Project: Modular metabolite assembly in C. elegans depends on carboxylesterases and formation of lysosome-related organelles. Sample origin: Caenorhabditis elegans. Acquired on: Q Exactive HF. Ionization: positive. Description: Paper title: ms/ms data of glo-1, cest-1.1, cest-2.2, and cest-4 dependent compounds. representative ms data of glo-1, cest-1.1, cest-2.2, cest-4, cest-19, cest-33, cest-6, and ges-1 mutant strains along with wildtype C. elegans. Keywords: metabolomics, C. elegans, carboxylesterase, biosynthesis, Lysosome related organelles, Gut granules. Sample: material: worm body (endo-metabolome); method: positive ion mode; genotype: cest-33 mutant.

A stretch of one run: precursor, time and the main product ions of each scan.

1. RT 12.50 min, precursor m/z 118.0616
59.0733   999 | 58.0655   793 | 118.0617   396 | 100.1076   122 | 72.0809   105 | 53.0390   78 | 95.0457   71 | 62.0756   40 | 105.0401   29 | 62.0768   29

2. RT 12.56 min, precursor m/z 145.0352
122.0165   999 | 121.9634   471 | 62.9293   181 | 145.0353   132 | 86.0951   80 | 97.0033   63 | 78.9970   59 | 99.0397   55 | 103.9502   51 | 117.0665   35 | 140.0298   31 | 71.0492   30 | 93.0332   29 | 128.1051   28 | 86.0587   28 | 130.0768   27 | 60.9869   24 | 98.9989   23 | 105.0654   22 | 69.9409   21

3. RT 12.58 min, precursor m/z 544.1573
120.0418   999 | 184.0733   289 | 138.0550   209 | 86.0951   170 | 87.0422   110 | 164.9300   93 | 59.0495   85 | 183.1016   74 | 57.0338   68 | 97.0242   59 | 104.1016   53 | 92.0468   49 | 124.9980   47 | 142.9482   44 | 124.9356   39 | 127.0371   38 | 173.1175   35 | 70.0653   31 | 115.0720   31 | 72.0809   28 | 362.0635   28 | 133.0850   27

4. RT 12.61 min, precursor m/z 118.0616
59.0733   999 | 58.0655   869 | 118.0617   325 | 100.1077   140 | 72.0809   96 | 53.0390   71 | 95.0457   57 | 91.0515   44

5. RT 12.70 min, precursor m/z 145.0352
122.0166   999 | 121.9635   536 | 62.9293   160 | 145.0353   150 | 86.0952   65 | 117.0665   52 | 97.0034   44 | 103.9502   40 | 128.1051   38 | 140.0298   34 | 105.0653   33 | 86.0588   30 | 99.0397   27 | 78.9971   27 | 60.9868   27 | 130.0768   25 | 75.0261   22 | 104.0034   20 | 101.9322   20

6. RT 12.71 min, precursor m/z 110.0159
87.0021   999 | 77.9988   114 | 82.0645   93 | 96.0058   74 | 110.0160   52 | 68.0577   51 | 82.0726   39 | 67.0544   33 | 82.0363   33 | 90.9451   26 | 80.0575   21

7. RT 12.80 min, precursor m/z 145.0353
122.0166   999 | 121.9635   540 | 62.9293   172 | 145.0352   141 | 86.0952   95 | 117.0664   66 | 97.0034   54 | 105.0653   48 | 99.0396   48 | 78.9970   44 | 103.9503   41 | 140.0298   41 | 128.1049   36 | 84.9584   32 | 115.0509   28 | 93.0332   25 | 135.0969   25 | 91.0516   25 | 85.0271   24 | 130.0768   24 | 104.0033   24 | 60.9868   23

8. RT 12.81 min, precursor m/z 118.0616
59.0733   999 | 58.0654   862 | 118.0616   344 | 100.1076   148 | 72.0809   116 | 53.0390   104 | 95.0456   71 | 91.0515   29

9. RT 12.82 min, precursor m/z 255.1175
229.0656   999 | 201.0342   251 | 91.0547   234 | 133.1034   164 | 211.0549   159 | 187.0186   148 | 158.9873   135 | 59.0315   128 | 73.0469   127 | 75.0261   111 | 173.0030   105 | 105.0684   92 | 77.0418   79 | 175.1512   74 | 61.0107   73 | 93.0333   65 | 154.9923   47 | 95.0124   46 | 121.0653   38 | 77.0054   35 | 183.0238   34 | 87.0605   32

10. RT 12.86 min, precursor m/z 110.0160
87.0021   999 | 96.0058   144 | 82.0645   104 | 77.9987   94 | 67.0544   50 | 110.0160   40 | 68.0577   35 | 92.0466   27 | 99.0093   24 | 82.0726   23

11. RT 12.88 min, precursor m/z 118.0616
59.0733   999 | 58.0655   880 | 118.0617   356 | 100.1077   140 | 53.0390   103 | 72.0809   99 | 95.0457   67 | 62.0762   42 | 91.0516   30 | 76.9331   30

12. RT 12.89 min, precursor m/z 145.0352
122.0165   999 | 121.9635   522 | 62.9293   134 | 145.0352   122 | 86.0952   80 | 97.0032   70 | 99.0396   60 | 117.0664   59 | 78.9970   52 | 130.0768   43 | 75.0261   36 | 140.0298   32 | 105.0652   32 | 86.0587   31 | 103.9502   30 | 115.0508   27 | 71.0492   24 | 56.9651   22 | 127.0369   20

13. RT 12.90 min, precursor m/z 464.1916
120.0418   999 | 183.1016   467 | 138.0550   129 | 184.0733   128 | 105.0289   74 | 86.0951   54 | 282.0972   47 | 134.0591   32 | 97.0241   31 | 264.0865   26 | 92.0468   26 | 127.0371   20

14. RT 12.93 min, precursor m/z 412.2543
87.0422   999 | 73.0285   332 | 59.0495   320 | 184.0733   103 | 89.0577   70 | 86.0951   44 | 412.2564   43 | 117.0875   37 | 147.1015   31 | 376.2457   30 | 57.0339   28 | 175.0966   21

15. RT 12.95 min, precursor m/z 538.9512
538.9510   999 | 124.9980   230 | 184.0733   130 | 352.9662   67 | 316.9897   60 | 186.9922   58 | 86.0952   56 | 476.9590   52 | 314.9924   48 | 248.9844   40 | 250.9816   38 | 295.0078   35 | 293.0105   32 | 151.0155   28 | 335.0004   26 | 98.9798   24 | 62.9999   24 | 333.0030   23 | 244.9507   21 | 440.9826   18 | 84.0796   18 | 208.9740   18

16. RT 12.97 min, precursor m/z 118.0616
59.0733   999 | 58.0655   788 | 118.0617   313 | 100.1077   121 | 53.0390   85 | 72.0809   84 | 95.0457   72 | 91.0516   29

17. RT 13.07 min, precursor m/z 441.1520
119.0466   999 | 441.1520   966 | 305.0995   578 | 184.0733   322 | 86.0952   171 | 124.9981   62 | 69.0337   58 | 90.9740   56 | 283.1177   49 | 265.1072   44 | 83.0485   39 | 129.0527   34 | 91.0515   34 | 72.0809   34 | 137.0597   33 | 169.0471   33 | 93.0665   28 | 81.0693   26 | 84.0795   25 | 67.0544   23 | 104.1017   23 | 70.0653   22

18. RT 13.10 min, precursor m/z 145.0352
122.0166   999 | 121.9635   633 | 62.9293   187 | 145.0352   140 | 97.0033   96 | 86.0952   87 | 117.0664   67 | 99.0397   52 | 78.9970   40 | 103.9503   39 | 86.0587   36 | 105.0652   34 | 115.0508   28 | 130.0767   26 | 84.9586   26 | 135.0935   25 | 128.1050   23 | 104.0032   23 | 75.9912   23 | 120.0211   22

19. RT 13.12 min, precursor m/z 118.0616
59.0733   999 | 58.0655   913 | 118.0617   595 | 91.0516   354 | 100.1077   150 | 72.0809   118 | 53.0390   106 | 95.0457   93 | 62.0778   33

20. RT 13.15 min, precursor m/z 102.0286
56.9652   999 | 58.0655   967 | 79.0179   616 | 87.0660   457 | 88.0212   266 | 74.0602   212 | 74.0966   192 | 70.0128   146 | 60.0448   81 | 57.0703   69 | 56.0499   65 | 60.0811   63 | 84.0796   53 | 85.0272   48 | 72.0809   46 | 59.0733   42 | 97.0242   31

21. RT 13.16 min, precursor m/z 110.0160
87.0022   999 | 68.0578   148 | 77.9988   141 | 96.0059   115 | 82.0646   91 | 67.0545   82 | 82.0727   66 | 110.0161   60 | 92.0468   35 | 104.9986   26 | 80.0495   24 | 93.0415   22

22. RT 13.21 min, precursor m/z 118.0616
59.0733   999 | 58.0655   950 | 118.0617   356 | 100.1077   168 | 53.0390   108 | 72.0809   98 | 95.0456   53 | 91.0516   44

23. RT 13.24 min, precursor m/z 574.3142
184.0734   999 | 104.1016   623 | 86.0952   316 | 124.9981   150 | 528.2720   100 | 60.0811   86 | 240.2320   36 | 71.0731   28 | 540.3085   22

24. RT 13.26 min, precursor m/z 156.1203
91.0547   999 | 77.0418   487 | 73.0469   442 | 59.0315   319 | 133.1034   228 | 114.0700   205 | 93.0332   187 | 61.0107   182 | 75.0261   176 | 100.0533   112 | 79.0210   100 | 156.1203   66 | 72.9372   52 | 72.0809   44 | 105.0684   42 | 116.0492   40 | 85.0748   34 | 95.0124   32 | 102.0317   31 | 113.9603   27 | 115.0903   27 | 114.9609   25

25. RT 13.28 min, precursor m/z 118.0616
59.0733   999 | 58.0655   751 | 118.0617   383 | 100.1076   161 | 53.0390   118 | 72.0809   101 | 95.0457   65 | 62.0771   43 | 74.0965   34 | 91.0516   29

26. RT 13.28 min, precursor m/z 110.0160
87.0021   999 | 77.9988   160 | 96.0058   152 | 82.0645   143 | 68.0578   48 | 110.0160   41 | 67.0544   36 | 80.0576   34 | 90.9449   32 | 83.0597   31 | 82.0727   30 | 92.0466   29 | 93.0206   23 | 78.0672   23 | 91.0448   22 | 67.0418   21 | 75.9862   21

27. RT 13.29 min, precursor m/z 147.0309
124.0132   999 | 147.0309   200 | 91.0516   163 | 123.9626   150 | 119.0830   130 | 142.0256   81 | 119.0466   58 | 105.0653   57 | 64.9275   55 | 122.0166   28 | 132.0560   27 | 129.0679   25 | 55.0182   23 | 78.9970   20 | 117.0664   20

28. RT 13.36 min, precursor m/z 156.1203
91.0547   999 | 73.0470   467 | 77.0418   454 | 59.0315   364 | 133.1034   240 | 114.0701   211 | 75.0262   199 | 61.0107   191 | 93.0333   155 | 100.0533   113 | 79.0210   85 | 156.1204   52 | 72.0809   40 | 85.0748   36 | 105.0685   35 | 72.9373   31 | 115.0904   31 | 77.0054   26 | 113.9603   26 | 114.9636   25 | 62.9900   25 | 116.0493   23

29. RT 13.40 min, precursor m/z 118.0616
59.0733   999 | 58.0655   963 | 118.0617   413 | 100.1077   182 | 72.0809   107 | 53.0390   96 | 95.0457   73 | 91.0515   39 | 74.0965   29

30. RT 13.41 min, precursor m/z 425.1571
425.1570   999 | 119.0466   569 | 289.1046   215 | 90.9740   97 | 86.0952   94 | 184.0734   91 | 220.9346   68 | 288.9219   27 | 267.1226   26 | 113.0557   22 | 124.9981   22 | 131.0693   17 | 93.0666   13 | 153.0524   13 | 91.0515   12

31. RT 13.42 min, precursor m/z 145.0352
122.0166   999 | 121.9635   699 | 62.9293   251 | 145.0352   144 | 86.0951   86 | 97.0034   78 | 117.0664   66 | 105.0653   59 | 99.0397   53 | 103.9502   53 | 140.0300   47 | 86.0588   43 | 104.0035   39 | 78.9971   31 | 130.0769   28 | 71.0493   27 | 85.0272   24 | 98.9989   24 | 128.1051   24 | 69.0337   23 | 57.0730   22 | 126.0492   21

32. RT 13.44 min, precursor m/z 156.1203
91.0547   999 | 73.0469   487 | 77.0418   481 | 59.0315   383 | 133.1034   230 | 61.0107   196 | 75.0262   188 | 114.0700   178 | 93.0333   161 | 100.0533   111 | 79.0210   98 | 156.1204   50 | 105.0684   41 | 72.0809   37 | 72.9372   34 | 113.9604   32 | 85.0748   30 | 116.0492   28 | 102.0317   28 | 115.0903   25 | 77.0054   25 | 114.9608   24

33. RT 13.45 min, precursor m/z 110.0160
87.0021   999 | 82.0645   139 | 77.9987   124 | 96.0057   65 | 68.0578   61 | 82.0726   47 | 67.0544   32 | 72.9372   25 | 65.0388   24 | 93.0413   24 | 82.0363   22

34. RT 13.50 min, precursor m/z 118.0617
59.0733   999 | 58.0655   811 | 118.0617   359 | 100.1077   135 | 72.0809   115 | 53.0390   99 | 95.0457   58 | 62.0768   56 | 105.0401   33 | 91.0515   31 | 74.0966   28

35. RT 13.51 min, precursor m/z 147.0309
124.0131   999 | 147.0309   196 | 123.9626   136 | 119.0830   73 | 142.0256   66 | 91.0515   48 | 105.0653   44 | 64.9275   40 | 122.0165   31 | 97.0033   29 | 78.9970   25 | 129.0679   24

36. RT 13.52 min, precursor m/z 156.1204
91.0547   999 | 73.0469   489 | 77.0418   482 | 59.0315   355 | 133.1033   242 | 61.0107   189 | 114.0700   178 | 75.0262   168 | 93.0332   143 | 100.0533   108 | 79.0210   97 | 156.1204   64 | 105.0685   36 | 72.9372   34 | 115.0904   31 | 72.0809   30 | 85.0748   28 | 77.0054   28 | 102.0318   25 | 95.0124   23 | 113.9603   22 | 73.9377   22

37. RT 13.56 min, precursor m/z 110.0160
87.0022   999 | 77.9988   162 | 82.0645   95 | 96.0058   65 | 110.0160   59 | 67.0544   58 | 82.0726   56 | 68.0578   45 | 92.0468   34 | 80.0576   33 | 99.0094   27 | 65.0388   27 | 68.0497   24 | 67.0420   23 | 72.9374   23 | 104.9986   21

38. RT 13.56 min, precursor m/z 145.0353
122.0166   999 | 121.9635   816 | 62.9293   296 | 145.0352   181 | 86.0952   93 | 97.0034   81 | 84.9585   67 | 99.0398   66 | 117.0665   65 | 140.0298   57 | 78.9971   48 | 86.0587   45 | 103.9503   44 | 128.1050   37 | 98.9989   31 | 104.0033   30 | 105.0654   30 | 85.0271   27 | 93.0333   26 | 75.9855   23 | 122.1600   22 | 60.0676   22

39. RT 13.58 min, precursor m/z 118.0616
59.0733   999 | 58.0655   931 | 118.0617   397 | 100.1077   149 | 53.0390   108 | 72.0809   102 | 95.0456   90 | 62.0768   46 | 91.0516   33 | 105.0401   30

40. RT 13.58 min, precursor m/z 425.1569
425.1571   999 | 184.0734   159 | 90.9740   138 | 220.9345   95 | 86.0952   67 | 351.1568   40 | 393.1671   40 | 288.9219   39 | 124.9981   31 | 243.0629   30 | 365.1725   29 | 72.0809   27 | 84.0796   26 | 217.1201   14 | 289.1043   13 | 395.1829   13 | 185.0768   12 | 231.0628   11 | 394.1748   11 | 119.0466   11 | 70.0653   11 | 81.0693   10

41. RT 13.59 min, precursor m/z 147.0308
124.0132   999 | 147.0309   235 | 123.9626   183 | 142.0255   84 | 91.0515   78 | 105.0653   58 | 119.0829   54 | 64.9275   50 | 97.0034   25 | 73.0285   24

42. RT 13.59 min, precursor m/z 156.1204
91.0547   999 | 73.0469   558 | 77.0418   477 | 59.0315   425 | 133.1033   249 | 61.0107   221 | 75.0261   195 | 114.0700   169 | 93.0332   149 | 100.0533   104 | 79.0210   102 | 156.1203   58 | 115.0904   42 | 72.9372   36 | 72.0809   36 | 105.0684   34 | 85.0748   30 | 116.0491   26 | 113.9604   25 | 73.9377   21

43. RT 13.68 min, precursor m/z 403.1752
119.0466   999 | 184.0734   276 | 86.0952   109 | 69.0337   82 | 137.0598   57 | 105.0653   47 | 129.0528   46 | 124.9981   42 | 147.0652   39 | 91.0516   35 | 265.1071   34 | 72.0809   30 | 93.0665   30 | 84.0796   29 | 83.0486   29 | 111.0401   20

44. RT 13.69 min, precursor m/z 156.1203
91.0547   999 | 73.0469   511 | 77.0418   438 | 59.0315   370 | 133.1034   249 | 61.0107   197 | 114.0701   193 | 75.0262   192 | 93.0333   178 | 100.0533   107 | 79.0210   105 | 156.1204   64 | 72.0809   58 | 85.0748   52 | 105.0684   44 | 72.9373   42 | 102.0318   33 | 113.9604   31 | 73.9377   29 | 115.0904   28 | 62.9899   27 | 115.9606   27

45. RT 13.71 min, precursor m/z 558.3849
87.0421   999 | 89.0577   559 | 59.0495   455 | 184.0733   414 | 104.1016   276 | 73.0285   273 | 147.1015   196 | 86.0951   181 | 124.9980   74 | 57.0338   62 | 129.0891   57 | 205.1434   55 | 117.0875   54 | 499.2430   39 | 60.0811   35 | 101.0545   31 | 103.0700   30 | 540.3083   26 | 131.1057   24 | 99.0760   21

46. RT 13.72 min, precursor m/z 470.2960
87.0421   999 | 73.0285   328 | 59.0495   223 | 89.0577   77 | 184.0733   63 | 147.1015   31 | 57.0338   30 | 86.0951   26 | 233.1382   24 | 175.0965   20 | 129.0890   20

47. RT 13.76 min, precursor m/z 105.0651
105.0653   999 | 79.0542   254 | 103.0489   142 | 53.0390   56 | 95.0456   38 | 61.0844   10 | 81.0329   7 | 60.0811   6 | 77.0386   5

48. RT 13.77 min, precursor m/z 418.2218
105.0652   999 | 121.0621   345 | 69.0337   104 | 93.0665   86 | 147.0651   58 | 129.0527   53 | 184.0734   35 | 83.0485   33 | 267.1225   33 | 85.0272   30 | 111.0400   30 | 119.0465   24

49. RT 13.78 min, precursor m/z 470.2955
87.0422   999 | 73.0285   338 | 59.0495   251 | 89.0577   73 | 308.1856   44 | 184.0733   38 | 233.1383   36 | 57.0338   32 | 147.1016   31 | 175.0965   26 | 452.2642   25 | 129.0891   23

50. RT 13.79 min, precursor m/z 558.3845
87.0422   999 | 89.0577   837 | 59.0495   491 | 184.0733   348 | 147.1016   300 | 73.0285   289 | 104.1016   224 | 86.0952   140 | 205.1434   78 | 129.0891   72 | 117.0876   59 | 57.0339   59 | 124.9981   57 | 101.0545   43 | 60.0811   30 | 99.0761   30 | 131.1058   29 | 103.0700   28 | 115.0721   25 | 85.0635   22

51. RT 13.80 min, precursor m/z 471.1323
143.0017   999 | 87.0422   817 | 98.9710   812 | 185.0122   579 | 443.1378   523 | 471.1328   519 | 425.1272   470 | 124.9892   434 | 161.0122   421 | 56.9652   324 | 184.0734   295 | 73.0286   270 | 59.0495   231 | 116.9825   231 | 351.0752   206 | 263.0592   193 | 88.0455   164 | 203.0226   157 | 237.0435   152 | 245.0486   147 | 166.0177   128 | 84.9585   104

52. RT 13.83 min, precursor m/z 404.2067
105.0653   999 | 121.0622   413 | 184.0735   153 | 69.0337   127 | 93.0666   105 | 147.0652   71 | 129.0527   56 | 86.0952   40 | 111.0401   34 | 85.0272   34 | 83.0485   31 | 179.8557   29 | 57.0339   26 | 119.0467   26 | 81.0330   24 | 176.8108   22 | 364.8687   22 | 163.0901   21 | 303.0663   21 | 256.9131   21

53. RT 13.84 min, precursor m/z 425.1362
425.1360   999 | 184.0734   402 | 90.9740   207 | 86.0952   153 | 220.9347   135 | 288.9214   72 | 124.9980   58 | 84.0796   54 | 72.0809   50 | 185.0765   36 | 70.0653   30 | 57.0702   25 | 393.1671   22 | 60.0811   21 | 87.0422   19 | 253.2357   18 | 155.0873   17 | 238.2101   16 | 71.0731   16 | 280.1968   16 | 69.0701   16 | 81.0693   16

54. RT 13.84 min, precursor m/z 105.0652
105.0653   999 | 79.0543   256 | 103.0490   166 | 53.0390   60 | 61.0844   55 | 60.0811   49 | 95.0456   41 | 77.0386   12 | 59.0688   11 | 61.0781   11 | 81.0329   6 | 58.0655   6

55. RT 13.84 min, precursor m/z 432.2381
105.0653   999 | 121.0622   292 | 184.0734   240 | 86.0952   130 | 93.0665   82 | 341.1790   75 | 69.0337   71 | 124.9980   55 | 70.0653   51 | 147.0652   50 | 414.3479   49 | 432.2443   45 | 129.0527   36 | 85.0272   35 | 72.0809   29 | 267.1227   29 | 111.0401   25 | 83.0485   24 | 90.9740   24 | 387.1801   23 | 84.0796   23 | 91.0516   21

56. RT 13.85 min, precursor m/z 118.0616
59.0733   999 | 58.0655   835 | 118.0617   451 | 100.1077   161 | 53.0390   137 | 72.0809   131 | 95.0456   100 | 62.0763   51 | 105.0402   45 | 91.0516   39 | 74.0965   31

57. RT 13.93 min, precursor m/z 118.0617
59.0733   999 | 58.0655   880 | 118.0617   375 | 100.1077   128 | 53.0390   118 | 72.0809   114 | 95.0456   85 | 91.0516   26

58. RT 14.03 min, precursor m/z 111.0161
88.0023   999 | 97.0053   521 | 93.0665   301 | 55.0546   192 | 83.0485   141 | 69.0701   115 | 91.0516   104 | 69.0336   94 | 55.0182   72 | 106.0101   45 | 78.9990   44 | 83.0598   42 | 81.0693   39 | 65.0388   37 | 67.0544   36 | 100.0094   33 | 111.0162   29 | 83.0849   26 | 93.0411   25 | 93.0300   24 | 53.0389   23 | 105.0401   22

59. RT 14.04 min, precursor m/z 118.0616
59.0733   999 | 58.0655   784 | 118.0617   474 | 100.1077   145 | 53.0390   112 | 72.0809   91 | 95.0457   77 | 91.0516   46 | 74.0965   31 | 105.0401   26

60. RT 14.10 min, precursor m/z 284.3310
284.3312   999 | 186.2216   613 | 57.0702   175 | 102.1225   70 | 85.0999   28 | 240.2685   23 | 184.2060   16 | 100.0712   14
